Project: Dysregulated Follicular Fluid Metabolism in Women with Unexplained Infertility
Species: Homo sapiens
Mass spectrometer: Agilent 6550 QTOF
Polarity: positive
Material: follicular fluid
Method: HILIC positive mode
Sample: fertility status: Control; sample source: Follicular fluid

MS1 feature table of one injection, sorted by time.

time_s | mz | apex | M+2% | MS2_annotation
118 | 158.1523 | 1.4e4 | - |
122 | 416.2204 | 1.2e4 | - |
124 | 832.5764 | 3.8e4 | - |
124 | 792.5830 | 3.6e4 | - |
124 | 820.6121 | 1.8e4 | - |
124 | 830.5598 | 1.4e4 | - |
124 | 878.6906 | 1.3e4 | 29 |
129 | 810.5960 | 8.8e5 | - |
129 | 806.5645 | 4.8e5 | - | C44H82NNaO8P+
129 | 808.5792 | 4.3e5 | - |
129 | 794.5999 | 1.4e5 | - | PC O-38:5, C46H84NO7P [M+H]+
129 | 834.5942 | 1.2e5 | - |
129 | 766.5687 | 9.9e4 | - | PC O-36:5, C44H80NO7P [M+H]+
129 | 796.6129 | 8.7e4 | 17 |
129 | 836.6087 | 7.7e4 | - |
129 | 838.6230 | 3.3e4 | - |
129 | 822.6282 | 1.9e4 | - |
129 | 824.6416 | 1.2e4 | - |
132 | 782.5647 | 1.7e6 | - |
132 | 768.5841 | 1.5e5 | - |
132 | 770.5970 | 5.2e4 | 72 |
134 | 784.5797 | 1.3e6 | - |
134 | 184.0716 | 1.2e5 | - | C5H15NO4P+
134 | 742.5687 | 7.3e4 | - | PC O-34:3, C42H80NO7P [M+H]+
139 | 786.5957 | 1.9e6 | 19 |
139 | 744.5820 | 6.9e4 | - |
139 | 756.5477 | 4.3e4 | - | C42H78NO8P [M+H]+
143 | 758.5651 | 4.6e6 | - |
143 | 760.5787 | 1.7e6 | 10 | PC 34:1, C42H82NO8P [M+H]+
143 | 746.5963 | 3.6e4 | 13 |
146 | 732.5477 | 4.1e4 | - |
146 | 730.5318 | 1.3e4 | - |
150 | 734.5640 | 1.2e5 | 8 |
150 | 720.5816 | 1.3e4 | 12 |
153 | 478.3250 | 3.7e4 | - |
153 | 121.0383 | 1.5e4 | - |
156 | 524.3680 | 9.1e5 | 4 | LPC 18:0, C26H54NO7P [M+H]+
156 | 871.6205 | 1.6e4 | - |
162 | 991.6644 | 6.6e4 | 13 |
168 | 114.0654 | 8.5e5 | - |
168 | 776.5058 | 2.3e4 | 17 |
168 | 528.2658 | 2.3e4 | - |
170 | 710.5608 | 4.5e4 | - |
170 | 708.5451 | 3.6e4 | - |
170 | 688.5135 | 1.8e4 | - |
170 | 706.5309 | 1.6e4 | - |
173 | 577.4776 | 7.0e4 | 29 |
173 | 575.4620 | 4.9e4 | - |
173 | 559.4666 | 3.2e4 | - |
173 | 619.4847 | 3.2e4 | - |
173 | 279.2293 | 2.6e4 | - |
173 | 557.4507 | 2.3e4 | - |
173 | 617.4688 | 2.0e4 | - |
173 | 595.4871 | 1.7e4 | - |
173 | 561.4813 | 1.7e4 | - |
173 | 281.2446 | 1.4e4 | - |
173 | 505.4196 | 1.3e4 | - |
173 | 593.4714 | 1.3e4 | - |
173 | 563.4224 | 1.2e4 | - |
180 | 496.3370 | 5.5e6 | 4 | LPC 16:0, C24H50NO7P [M+H]+
180 | 520.3367 | 9.6e5 | - | LPC 18:2, C26H50NO7P [M+H]+
180 | 522.3520 | 4.8e5 | - | LPC 18:1, C26H52NO7P [M+H]+
180 | 510.3516 | 3.0e4 | - |
183 | 494.3202 | 7.2e4 | - |
183 | 585.3693 | 2.0e4 | - |
187 | 482.3558 | 4.8e4 | - |
187 | 482.3203 | 2.8e4 | - |
193 | 518.3184 | 2.6e5 | - | C24H50NNaO7P+
193 | 468.3044 | 4.9e4 | - | LPC 14:0, C22H46NO7P [M+H]+
193 | 426.3541 | 4.8e4 | - |
196 | 542.3174 | 4.0e4 | - |
196 | 424.3388 | 3.7e4 | - |
196 | 459.2440 | 1.3e4 | - |
199 | 400.3388 | 6.1e4 | 4 |
199 | 398.3228 | 2.0e4 | - |
206 | 690.3949 | 2.9e4 | 13 |
209 | 370.2922 | 7.2e4 | - |
209 | 372.3072 | 1.8e4 | - |
213 | 368.2765 | 4.1e4 | - |
213 | 137.0445 | 3.4e4 | - |
216 | 531.4029 | 1.6e4 | - |
219 | 663.4483 | 6.6e4 | - |
219 | 344.2764 | 3.9e4 | - |
219 | 154.0959 | 1.5e4 | - |
219 | 566.5647 | 1.3e4 | - |
219 | 227.1483 | 1.2e4 | - |
219 | 721.4996 | 1.2e4 | - |
222 | 342.2608 | 3.8e4 | - |
222 | 159.0455 | 1.8e4 | - |
222 | 118.0849 | 1.3e4 | - |
226 | 235.0589 | 1.0e5 | 3 |
226 | 126.1014 | 4.5e4 | - |
226 | 537.5306 | 3.8e4 | 7 |
226 | 197.1377 | 2.6e4 | - |
226 | 275.1034 | 1.8e4 | - |
226 | 213.1325 | 1.6e4 | - |
230 | 293.2412 | 6.3e4 | - |
230 | 565.5616 | 3.2e4 | - |
230 | 211.1533 | 2.6e4 | - |
230 | 338.3387 | 2.1e4 | - |
230 | 142.0961 | 1.7e4 | - |
230 | 249.0743 | 1.6e4 | - |
230 | 156.1113 | 1.6e4 | - |
230 | 204.0668 | 1.4e4 | - |
230 | 199.1533 | 1.3e4 | - |
233 | 548.2871 | 2.1e4 | - |
233 | 166.0708 | 1.5e4 | - |
236 | 609.2759 | 8.6e4 | 7 | C33H41N2O9+
236 | 316.2456 | 7.3e4 | - |
236 | 415.2081 | 3.7e4 | 7 |
236 | 274.2715 | 1.9e4 | - |
236 | 140.1167 | 1.8e4 | - |
236 | 250.9853 | 1.5e4 | - |
239 | 314.2311 | 6.9e4 | - |
246 | 706.5846 | 5.5e4 | - |
246 | 807.6292 | 3.5e4 | - |
246 | 805.6134 | 1.2e4 | - |
249 | 835.6585 | 2.9e4 | - |
249 | 833.6432 | 1.9e4 | - |
252 | 813.6792 | 1.7e6 | 28 | SM 42:2;O2, C47H93N2O6P [M+H]+
252 | 811.6641 | 1.1e6 | - | SM 42:3;O2, C47H91N2O6P [M+H]+
252 | 799.6637 | 2.2e5 | - | SM 41:2;O2, C46H91N2O6P [M+H]+
252 | 809.6469 | 1.3e5 | - |
252 | 783.6304 | 5.8e4 | - |
252 | 288.2144 | 4.0e4 | - |
252 | 827.6922 | 2.5e4 | - |
252 | 797.6432 | 1.7e4 | - |
255 | 785.6488 | 6.0e5 | - | SM 40:2;O2, C45H89N2O6P [M+H]+
255 | 787.6634 | 5.2e5 | 10 |
255 | 801.6781 | 1.8e5 | 9 |
255 | 757.6164 | 1.4e5 | - | SM 38:2;O2, C43H85N2O6P [M+H]+
255 | 851.6332 | 1.0e5 | - |
255 | 849.6176 | 5.3e4 | - |
255 | 773.6465 | 5.2e4 | 11 |
255 | 823.6024 | 3.4e4 | - |
255 | 771.6289 | 1.3e4 | - |
255 | 781.6134 | 1.3e4 | - |
258 | 729.5856 | 2.5e5 | - | SM 36:2;O2, C41H81N2O6P [M+H]+
258 | 759.6314 | 2.3e5 | 10 | SM 38:1;O2, C43H87N2O6P [M+H]+
258 | 825.6166 | 3.8e4 | 16 |
258 | 727.5661 | 2.1e4 | - |
258 | 310.1985 | 1.9e4 | - |
258 | 745.6130 | 1.6e4 | - |
258 | 837.6168 | 1.3e4 | - |
261 | 703.5705 | 2.9e6 | 10 |
261 | 701.5551 | 5.0e5 | - | SM 34:2;O2, C39H77N2O6P [M+H]+
261 | 731.6011 | 3.4e5 | 9 | SM 36:1;O2, C41H83N2O6P [M+H]+
261 | 769.5553 | 4.0e4 | 14 | C41H83KN2O6P+
261 | 717.5840 | 3.2e4 | 11 |
261 | 286.1990 | 2.2e4 | - |
261 | 767.5402 | 2.1e4 | - |
261 | 797.5858 | 1.8e4 | - |
261 | 839.6314 | 1.3e4 | 20 |
264 | 741.5260 | 3.9e5 | 13 |
264 | 184.0720 | 3.8e5 | 1 | C5H15NO4P+
264 | 675.5386 | 1.5e5 | 8 | SM 32:1;O2, C37H75N2O6P [M+H]+
264 | 689.5536 | 8.6e4 | 8 |
264 | 739.5091 | 6.1e4 | - |
264 | 725.5497 | 4.5e4 | - |
264 | 752.5524 | 2.4e4 | - |
264 | 750.5356 | 1.7e4 | - |
264 | 724.5235 | 1.7e4 | - |
264 | 673.5214 | 1.5e4 | - |
264 | 727.5096 | 1.2e4 | - |
267 | 480.3412 | 1.5e5 | - | C24H51NO6P+
267 | 768.5482 | 2.3e4 | - |
267 | 713.4931 | 2.2e4 | - |
267 | 824.5486 | 1.4e4 | 24 |
267 | 798.5308 | 1.3e4 | 17 |
270 | 796.5189 | 3.3e4 | - |
270 | 146.0584 | 1.2e4 | - |
270 | 260.1834 | 1.2e4 | - |
273 | 544.3363 | 8.5e5 | - |
273 | 158.1162 | 2.4e5 | - |
273 | 582.2914 | 1.5e5 | - | C28H50KNO7P+
273 | 568.3356 | 1.2e5 | - |
273 | 188.0691 | 9.4e4 | - |
273 | 247.1422 | 5.5e4 | - | C14H19N2O2+
273 | 584.3045 | 5.0e4 | 20 |
273 | 570.3502 | 4.9e4 | - |
273 | 550.3810 | 3.5e4 | - |
273 | 572.3652 | 2.5e4 | - |
273 | 118.0640 | 2.2e4 | - |
273 | 144.0795 | 1.9e4 | - |
273 | 606.2902 | 1.8e4 | - |
273 | 566.3203 | 1.4e4 | - |
275 | 524.3678 | 4.1e6 | 5 | LPC 18:0, C26H54NO7P [M+H]+
275 | 522.3518 | 2.1e6 | - | LPC 18:1, C26H52NO7P [M+H]+
275 | 562.3234 | 6.8e5 | 9 |
275 | 546.3508 | 4.0e5 | 14 |
275 | 560.3068 | 3.5e5 | - |
275 | 506.3561 | 8.5e4 | - |
275 | 503.2487 | 2.1e4 | - |
275 | 548.3022 | 1.6e4 | - |
279 | 520.3364 | 3.2e6 | - | LPC 18:2, C26H50NO7P [M+H]+
279 | 558.2921 | 4.5e5 | - |
279 | 510.3520 | 9.8e4 | - |
279 | 502.3251 | 7.6e4 | - |
279 | 542.3176 | 4.4e4 | - |
279 | 504.3396 | 4.3e4 | - |
